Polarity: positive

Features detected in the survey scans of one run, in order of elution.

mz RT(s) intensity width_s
156.969 478 1.0e1 6
303.883 478 1.3e1 10
637.227 478 1.0e1 4
137.974 479 7.6e0 4
102.095 479 6.1e0 5
111.986 480 2.3e1 8
100.510 480 1.7e1 20
113.925 480 3.0e0 5
284.249 481 5.1e0 4
111.527 482 1.0e1 6
408.814 482 3.0e0 5
100.014 482 7.1e0 8
125.966 482 4.1e0 3
187.962 483 6.1e0 4
115.968 483 2.0e1 14
114.019 483 4.1e0 4
558.136 483 3.0e0 3
172.000 484 1.4e1 5
139.990 484 1.3e1 5
303.894 485 1.0e1 4
143.042 485 6.1e0 4
112.519 486 1.2e1 6
137.991 486 3.8e0 3
158.004 487 1.5e1 5
142.959 487 6.1e0 3
116.978 488 5.8e0 3
113.021 489 6.4e0 5
102.016 489 7.5e0 2
115.971 490 1.8e1 4
159.961 490 1.4e1 4
258.887 490 1.3e1 3
137.996 490 6.1e0 3
158.006 491 1.3e1 2
139.024 491 3.0e0 4
169.987 491 1.5e1 4
213.918 491 2.0e0 4
113.014 492 8.1e0 5
111.521 493 1.7e1 18
126.968 493 6.1e0 3
144.990 493 4.1e0 3
